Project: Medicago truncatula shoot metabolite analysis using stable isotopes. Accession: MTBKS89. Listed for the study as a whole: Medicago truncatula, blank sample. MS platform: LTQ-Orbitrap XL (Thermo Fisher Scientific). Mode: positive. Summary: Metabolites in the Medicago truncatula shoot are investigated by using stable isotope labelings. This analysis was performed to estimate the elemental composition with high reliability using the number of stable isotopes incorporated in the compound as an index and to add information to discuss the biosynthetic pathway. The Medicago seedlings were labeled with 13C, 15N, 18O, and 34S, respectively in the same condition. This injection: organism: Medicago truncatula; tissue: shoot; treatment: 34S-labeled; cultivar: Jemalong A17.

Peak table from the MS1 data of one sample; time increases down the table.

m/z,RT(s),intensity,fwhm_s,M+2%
148.060,358,1.2e6,4,-
130.050,359,2.1e6,7,-
102.055,359,1.3e6,8,-
133.061,361,4.9e7,8,-
134.081,361,1.8e6,4,-
104.107,362,1.5e6,4,-
148.060,363,2.7e7,6,1
134.081,363,6.8e6,4,-
280.114,363,1.5e6,7,-
258.110,363,1.2e6,6,-
475.177,363,1.1e6,6,-
265.103,363,7.8e5,6,-
102.055,365,2.0e6,20,-
262.103,365,1.7e6,9,1
148.060,366,7.9e6,6,2
104.071,368,2.2e6,5,-
176.103,368,1.4e6,6,-
195.086,371,1.2e6,8,-
177.061,373,1.7e6,8,-
178.065,376,1.1e6,5,-
117.029,376,1.0e6,11,-
177.062,379,5.1e7,11,1
353.116,379,1.5e7,8,1
134.056,379,7.4e6,11,-
309.115,379,2.8e6,13,1
529.171,379,2.4e6,8,2
178.065,379,2.2e6,8,1
705.226,379,1.8e6,8,-
178.059,379,7.5e5,10,-
375.098,381,1.2e6,13,2
215.018,382,3.1e6,13,7
199.044,382,1.5e6,13,-
191.103,382,7.6e5,8,-
121.072,386,1.1e6,10,-
519.178,389,7.5e6,10,3
861.294,389,2.5e6,9,8
475.177,391,5.6e6,14,3
1044.383,391,1.1e6,8,16
817.294,391,9.3e5,10,8
723.196,391,9.0e5,10,5
360.150,392,7.5e6,12,2
133.061,392,4.3e6,8,-
325.113,392,3.3e6,10,2
343.124,392,2.4e6,10,2
702.267,392,1.7e6,10,6
707.222,392,1.4e6,12,7
685.240,392,1.1e6,8,-
321.104,392,8.2e5,8,-
159.051,394,6.3e6,8,1
381.079,394,3.5e6,15,7
458.187,394,1.7e6,7,-
339.115,394,1.6e6,8,-
116.046,394,1.5e6,10,-
116.071,396,1.0e7,7,1
365.105,396,2.9e6,19,2
160.097,396,8.5e5,8,12
134.081,397,3.4e6,10,-
302.145,397,2.0e6,9,-
285.118,397,1.7e6,7,-
161.092,397,1.5e6,9,-
417.172,397,1.2e6,9,-
323.074,397,1.0e6,9,7
123.065,397,1.0e6,9,-
307.100,397,8.7e5,9,-
315.129,401,1.5e6,9,-
153.076,401,1.1e6,9,-
222.097,401,9.0e5,7,-
447.182,401,8.6e5,9,-
205.118,401,8.1e5,9,-
332.155,401,7.4e5,9,-
139.058,403,9.6e5,7,-
337.111,403,7.5e5,9,-
138.051,405,1.0e6,7,-
138.055,406,9.0e7,8,-
133.061,406,5.0e6,26,-
176.092,406,7.5e5,7,-
138.055,408,1.0e8,10,-
139.058,408,7.6e6,10,-
275.103,408,7.0e6,6,-
412.150,408,1.0e6,6,-
162.112,409,1.7e6,5,-
263.016,412,1.2e6,20,-
130.086,414,1.3e6,9,-
191.066,414,7.6e5,8,-
247.042,415,1.6e6,20,-
198.087,415,1.0e6,7,-
175.108,417,1.1e7,6,1
242.087,417,1.7e6,18,-
144.102,417,1.5e6,6,-
207.050,417,7.5e5,9,-
193.071,418,3.6e6,4,-
147.065,418,9.5e5,4,-
233.063,420,3.4e6,8,-
228.108,420,2.4e6,6,-
249.037,420,1.6e6,8,7
459.103,420,1.1e6,6,-
443.138,420,9.8e5,4,-
144.102,421,4.6e7,5,1
344.155,421,9.0e5,7,-
144.102,423,7.8e7,6,-
287.197,423,1.5e7,6,-
145.105,423,5.9e6,6,-
316.160,423,3.9e6,7,-
299.134,423,3.4e6,6,-
242.124,423,2.6e6,6,-
137.081,423,2.3e6,7,-
225.097,423,2.3e6,6,-
256.082,423,2.1e6,7,-
321.116,423,1.6e6,7,-
202.082,423,1.3e6,6,-
337.090,423,9.6e5,7,28
431.187,423,8.9e5,6,-
302.135,424,1.2e7,6,-
205.082,424,7.2e6,4,-
340.124,424,3.1e6,6,-
130.086,424,2.5e6,4,-
348.071,424,2.0e6,6,-
150.077,424,1.8e6,6,-
192.050,424,1.8e6,6,-
330.140,424,1.4e6,7,-
217.130,424,1.4e6,4,-
282.101,424,1.3e6,6,-
219.061,424,1.2e6,6,-
170.056,424,1.2e6,6,-
160.072,424,1.1e6,6,-
662.214,424,1.0e6,6,-
163.060,424,1.0e6,9,-
664.117,424,9.7e5,6,-
174.076,424,9.2e5,6,-
151.060,424,8.5e5,7,-
269.123,424,8.4e5,4,-
286.150,424,8.3e5,6,-
403.135,424,7.8e5,6,-
118.086,424,7.7e5,6,-
332.134,426,7.1e6,7,-
133.061,426,3.5e6,11,-
289.187,426,1.4e6,6,-
130.098,426,1.3e6,6,-
189.124,426,1.3e6,6,-
273.192,426,1.2e6,6,-
354.176,428,1.3e6,7,-
118.086,430,2.7e7,6,1
310.087,431,3.2e6,12,-
158.118,433,2.0e6,6,-
138.055,433,1.3e6,8,-
308.091,433,8.9e5,12,-
133.061,436,3.2e6,14,-
158.118,439,4.2e6,10,-
158.118,442,4.2e6,15,-
133.061,447,2.3e6,23,-
144.102,452,3.0e6,30,-
102.055,461,9.7e5,16,-
118.086,463,1.0e6,9,-
118.086,468,1.2e6,7,-
118.086,472,1.2e6,5,-
144.102,475,1.7e6,9,-
291.105,475,8.5e5,77,-
286.150,475,8.2e5,75,-
144.102,479,1.5e6,18,-
133.061,481,1.6e6,46,-
118.086,481,1.4e6,21,-
152.054,482,8.7e5,18,-
205.082,518,4.2e6,31,1
133.061,522,1.3e6,24,-
133.061,550,1.2e6,45,-
146.092,579,7.5e5,6,-
302.135,581,2.8e6,9,1
133.061,586,9.1e5,14,-
152.054,588,7.7e6,7,-
158.118,588,7.0e6,5,-
310.087,588,5.5e6,5,-
308.091,588,1.4e6,5,-
348.071,588,1.1e6,7,-
136.062,589,2.6e6,7,-
254.124,589,1.5e6,7,-
259.079,589,1.2e6,7,-
237.097,589,8.4e5,7,-
316.160,589,7.8e5,7,-
152.054,591,1.1e6,5,-
226.129,593,1.9e6,44,-
209.102,593,1.5e6,36,1
163.060,593,1.1e6,9,-
228.076,593,9.0e5,23,-
215.016,597,1.2e6,12,-
210.061,597,1.2e6,10,2
163.060,597,1.0e6,15,-
261.095,607,1.2e6,14,1
239.113,609,1.1e6,12,1
256.139,609,1.1e6,14,2
163.060,609,8.2e5,23,-
162.076,613,7.4e5,8,-
205.082,620,9.6e6,11,1
133.061,622,9.8e5,12,-
332.134,631,2.9e6,14,1
133.061,631,9.5e5,26,-
133.061,636,8.9e5,9,-
163.060,650,2.7e6,9,1
231.084,652,8.8e6,17,1
436.170,652,5.7e6,13,-
226.129,652,5.4e6,13,1
209.102,652,4.6e6,13,1
439.179,652,3.1e6,13,2
540.218,652,1.5e6,11,-
332.123,654,3.6e6,13,-
145.050,654,1.6e6,11,-
228.076,656,1.8e6,21,-
291.105,667,3.9e6,17,1
133.061,667,8.8e5,19,-
286.150,668,3.2e6,15,2
314.181,668,1.7e6,13,1
269.123,668,1.3e6,15,1
133.061,674,8.1e5,14,-
324.103,691,1.5e6,15,1
132.102,691,1.5e6,8,-
133.061,693,8.7e5,23,-
133.061,697,7.8e5,11,-
132.102,701,2.9e6,18,-
312.129,707,1.4e6,11,2
221.092,707,1.3e6,11,-
284.124,707,8.4e5,9,-
132.102,713,2.0e7,12,-
388.181,715,1.1e6,8,-
132.102,717,1.7e7,11,1
316.087,731,1.9e6,7,-
182.081,733,2.8e6,7,-
388.135,733,2.1e6,7,-
182.081,736,2.4e6,6,-
132.102,738,8.0e6,9,1
132.102,742,2.1e7,10,-
132.102,746,1.0e7,11,1
132.102,748,5.8e6,6,-
268.104,752,4.6e6,10,-
328.125,752,1.2e6,8,-
132.102,758,1.2e6,14,-
270.155,760,1.2e6,14,1
275.110,760,1.1e6,14,-
323.095,764,1.4e6,8,-
284.099,772,8.1e5,8,-
253.128,776,1.6e6,10,1
133.061,786,7.6e5,13,-
221.092,790,3.1e6,11,-
203.082,790,9.5e5,9,-
418.135,792,1.3e6,7,-
306.101,799,1.7e7,9,4
287.110,813,7.8e5,10,-
245.100,816,2.2e6,9,2
242.091,816,1.8e6,7,-
353.147,816,1.5e6,7,-
464.202,816,1.2e6,7,-
223.118,816,9.8e5,9,-
240.144,816,7.5e5,9,-
342.141,822,2.8e6,12,1
253.128,835,7.9e5,13,-
322.113,858,1.0e6,12,1
308.134,864,1.3e6,10,-
313.090,864,9.5e5,10,-
167.090,879,7.4e5,6,-
319.136,882,9.2e5,21,-
166.086,884,1.0e8,9,-
120.081,884,1.2e7,12,-
167.090,884,9.7e6,9,-
564.266,884,2.2e6,7,-
120.081,886,1.3e7,7,-
323.088,886,1.2e6,12,-
166.084,886,1.2e6,10,-
488.167,886,9.4e5,9,-
460.182,888,4.1e6,10,2
312.129,891,5.3e6,10,2
317.084,891,1.9e6,10,1
355.150,891,1.5e6,8,-
467.187,891,9.6e5,8,-
200.092,900,2.2e6,9,-
355.150,911,2.7e6,9,-
221.092,911,1.2e6,7,-
392.101,915,2.0e6,9,4
220.118,916,5.8e6,9,1
242.100,916,1.2e6,9,-
221.092,920,1.9e6,16,1
281.150,923,4.1e6,10,1
166.086,925,7.8e5,41,-
449.129,927,7.3e5,9,-
259.115,936,1.7e6,8,-
256.107,936,1.5e6,8,-
374.170,936,1.1e6,8,-
492.233,936,7.6e5,8,-
408.129,938,1.7e6,8,-
319.136,948,4.8e6,9,1
314.181,948,2.6e6,9,1
342.212,948,2.5e6,9,1
158.081,948,1.8e6,9,-
392.101,949,2.6e7,9,4
135.102,949,8.7e5,7,-
158.081,951,2.3e6,11,-
332.134,955,1.1e6,8,-
356.155,969,8.7e5,8,-
326.145,972,1.3e6,10,-
353.144,972,1.2e6,13,1
342.176,990,3.2e6,8,2
347.131,990,1.8e6,8,-
325.149,990,7.5e5,8,-
300.093,1001,1.3e6,8,-
355.114,1003,1.4e6,10,-
353.134,1005,1.0e6,10,-
326.145,1014,8.7e6,9,2
331.100,1014,3.8e6,9,1
634.256,1014,1.4e6,7,-
639.211,1014,1.4e6,7,5
231.050,1014,1.3e6,9,-
291.108,1014,1.3e6,9,-
194.549,1014,1.1e6,11,-
328.092,1014,9.4e5,7,-
356.155,1024,8.5e5,8,-
205.097,1030,3.9e6,9,-
188.070,1030,8.9e5,7,-
345.131,1033,4.1e6,9,1
209.140,1033,1.2e6,7,-
189.074,1035,3.0e6,11,-
549.221,1035,1.5e6,6,-
205.097,1036,1.0e8,7,1
188.071,1036,2.5e7,7,1
409.187,1036,7.8e6,7,2
231.170,1036,9.6e5,7,-
146.060,1036,8.5e5,7,-
569.271,1039,8.8e6,8,5
601.261,1039,7.8e5,8,-
382.207,1041,2.0e6,8,-
387.163,1041,1.2e6,7,-
277.166,1050,3.0e6,9,-
369.166,1053,7.9e5,10,-
326.145,1066,8.5e5,10,-
433.134,1072,2.6e6,10,2
342.176,1072,8.6e5,11,2
340.160,1083,2.3e6,10,-
345.116,1083,9.6e5,10,-
319.151,1085,1.6e6,8,-
312.165,1092,2.5e6,10,-
317.121,1092,1.7e6,10,-
295.139,1092,1.3e6,10,-
187.560,1092,7.4e5,10,-
439.158,1101,9.3e5,10,-
399.165,1101,7.6e5,10,-
422.239,1103,1.8e6,8,-
434.202,1103,8.6e5,10,-
236.044,1108,1.6e6,11,-
433.134,1109,7.1e7,9,3
455.116,1109,1.3e7,9,2
340.161,1109,1.3e7,9,2
662.287,1109,4.5e6,8,6
887.244,1109,4.4e6,6,10
345.116,1109,3.6e6,11,2
865.262,1109,3.4e6,6,12
127.039,1109,2.1e6,8,-
397.108,1109,1.7e6,9,-
249.061,1109,1.6e6,11,-
882.289,1109,1.6e6,6,11
772.288,1109,1.6e6,6,8
478.193,1109,1.2e6,9,-
755.262,1109,9.7e5,6,7
155.154,1109,9.6e5,5,-
558.171,1109,9.0e5,8,-
777.243,1109,8.7e5,8,6
452.108,1109,7.5e5,8,-
667.243,1111,1.6e6,8,7
201.557,1111,7.6e5,11,-
155.154,1114,2.5e6,6,-
439.218,1116,4.1e6,7,2
461.200,1116,8.2e5,7,-
216.087,1117,1.1e6,9,-
277.166,1123,3.3e6,8,-
373.183,1134,8.1e5,8,-
261.144,1139,7.1e6,9,1
205.082,1139,3.2e6,9,1
283.126,1139,2.0e6,9,-
364.124,1147,3.6e6,10,1
369.079,1147,1.3e6,10,-
374.145,1153,1.6e6,10,-
302.123,1159,2.7e6,10,-
324.105,1159,1.2e6,10,-
319.150,1159,7.6e5,10,-
406.207,1163,1.2e6,8,-
227.128,1163,1.0e6,8,-
411.163,1163,7.5e5,8,-
434.202,1169,1.4e6,8,-
435.186,1171,1.9e6,14,2
457.168,1171,8.0e5,14,-
437.144,1173,1.2e6,10,-
307.093,1175,3.6e6,11,1
209.154,1175,1.5e6,6,-
683.293,1175,1.3e6,7,6
209.154,1178,6.3e6,7,1
406.244,1178,4.8e6,9,-
411.199,1178,1.8e6,9,-
227.164,1178,1.2e6,7,-
389.217,1178,8.5e5,7,-
234.599,1178,7.5e5,9,-
345.145,1180,7.4e5,7,-
340.160,1182,1.9e6,11,2
420.763,1182,1.1e6,7,-
345.116,1182,8.5e5,11,-
387.202,1186,7.1e6,9,2
